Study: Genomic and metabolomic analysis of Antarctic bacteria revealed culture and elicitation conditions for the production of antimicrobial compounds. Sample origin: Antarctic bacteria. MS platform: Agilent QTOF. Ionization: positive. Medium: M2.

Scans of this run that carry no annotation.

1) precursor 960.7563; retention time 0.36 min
[
80.949, 32
82.943, 30
90.975, 100
96.920, 14
106.950, 46
156.010, 23
196.856, 47
206.894, 27
216.922, 57
254.822, 14
256.816, 10
260.799, 20
262.835, 6
264.847, 26
268.862, 14
280.900, 13
288.918, 29
298.865, 8
318.799, 8
320.775, 5
332.841, 12
370.809, 13
390.801, 12
396.802, 7
400.821, 15
462.905, 13
512.741, 28
570.682, 13
574.619, 33
632.858, 8
]

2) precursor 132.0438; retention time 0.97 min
[
50.006, 62
51.014, 100
52.009, 16
53.024, 7
60.997, 13
61.918, 8
63.011, 7
64.014, 9
74.001, 21
75.006, 7
76.002, 3
77.022, 4
93.030, 2
]

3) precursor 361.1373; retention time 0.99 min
[
53.032, 16
55.012, 8
57.025, 8
61.021, 5
69.024, 16
70.057, 4
81.023, 10
85.015, 6
91.043, 6
95.958, 2
95.986, 2
97.017, 5
103.018, 2
107.037, 4
109.047, 3
123.965, 3
124.924, 2
127.039, 19
128.040, 7
129.027, 3
130.047, 9
131.058, 3
152.029, 2
153.036, 6
154.046, 100
155.048, 14
174.951, 3
179.038, 5
180.045, 7
181.054, 40
182.029, 2
182.051, 2
182.066, 3
194.028, 3
199.021, 3
230.029, 3
]

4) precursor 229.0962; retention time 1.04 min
[
52.022, 13
63.014, 9
65.029, 8
68.038, 10
76.021, 13
77.029, 47
78.035, 15
79.026, 7
88.019, 12
89.026, 9
101.029, 9
102.033, 12
107.035, 7
113.026, 14
114.031, 14
115.041, 82
116.047, 8
117.046, 12
126.028, 32
127.038, 56
128.036, 54
129.042, 31
130.050, 10
139.024, 7
140.032, 40
141.038, 17
153.030, 10
153.045, 8
154.045, 100
155.050, 12
156.056, 9
164.028, 7
167.034, 10
169.049, 8
179.038, 7
181.057, 11
]

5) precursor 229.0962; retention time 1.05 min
[
51.015, 26
53.033, 7
56.006, 12
60.997, 9
63.016, 10
65.030, 21
70.056, 20
77.030, 17
78.028, 16
81.983, 11
88.020, 16
89.024, 30
91.047, 10
101.027, 12
102.031, 7
113.024, 21
114.033, 14
115.042, 68
117.044, 16
126.028, 10
127.038, 66
128.033, 53
128.043, 24
129.042, 36
129.053, 20
140.035, 41
141.031, 13
151.018, 10
152.033, 12
153.037, 20
154.046, 100
155.055, 7
167.037, 12
168.049, 9
169.054, 9
181.057, 15
]

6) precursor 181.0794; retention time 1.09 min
[
50.008, 13
51.017, 100
52.020, 14
53.033, 2
54.027, 6
57.008, 3
60.997, 4
62.004, 5
63.014, 14
64.022, 6
65.020, 3
66.026, 3
70.057, 25
74.007, 12
75.015, 46
76.007, 7
76.019, 14
77.029, 60
78.035, 14
79.043, 2
85.001, 4
87.008, 8
89.029, 17
98.004, 14
99.008, 6
100.019, 6
101.025, 15
102.015, 3
102.036, 3
125.020, 4
126.030, 15
127.027, 12
128.027, 4
130.048, 3
152.030, 5
155.045, 3
]

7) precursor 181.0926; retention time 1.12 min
[
50.009, 9
51.017, 53
52.020, 13
53.031, 14
56.008, 3
56.040, 4
63.014, 30
64.021, 6
65.031, 2
68.040, 13
70.054, 73
71.060, 16
74.007, 20
75.013, 63
76.009, 12
76.021, 26
77.029, 100
78.026, 16
81.979, 6
87.012, 8
88.009, 21
89.027, 12
95.046, 7
99.007, 24
100.016, 12
101.027, 9
102.023, 8
102.037, 10
113.021, 20
114.030, 14
125.021, 17
126.031, 11
127.036, 6
139.036, 5
152.031, 9
154.058, 15
]

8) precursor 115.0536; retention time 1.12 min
[
50.009, 14
51.017, 15
59.991, 4
61.001, 26
62.008, 100
63.015, 35
65.029, 9
73.000, 10
74.005, 30
74.999, 6
75.015, 14
84.996, 3
]

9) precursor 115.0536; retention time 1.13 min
[
50.009, 11
58.952, 12
61.000, 100
61.921, 5
62.007, 78
63.003, 3
63.015, 27
73.000, 5
74.007, 33
75.008, 10
76.018, 2
86.008, 28
]

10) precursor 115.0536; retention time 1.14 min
[
50.009, 34
53.931, 7
55.930, 6
58.057, 7
61.000, 97
62.008, 100
63.015, 46
64.017, 3
72.996, 45
74.006, 15
75.013, 21
84.997, 32
86.003, 6
]

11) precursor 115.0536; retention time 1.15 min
[
50.009, 36
51.016, 20
55.927, 8
58.059, 16
59.925, 4
60.999, 57
62.007, 100
63.015, 56
72.924, 12
73.006, 3
74.006, 11
84.996, 32
]

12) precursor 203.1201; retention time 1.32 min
[
51.026, 6
55.032, 18
55.060, 21
56.040, 22
56.970, 12
57.047, 53
58.071, 24
59.994, 22
61.001, 19
65.016, 22
65.028, 15
65.040, 8
66.039, 25
70.067, 35
71.064, 100
72.049, 10
75.026, 20
75.990, 15
76.023, 6
77.044, 19
78.049, 27
87.032, 12
89.041, 8
101.045, 8
105.060, 10
109.075, 6
113.048, 10
114.050, 3
131.086, 5
135.107, 10
149.048, 7
151.063, 6
152.071, 6
159.101, 4
178.065, 9
]
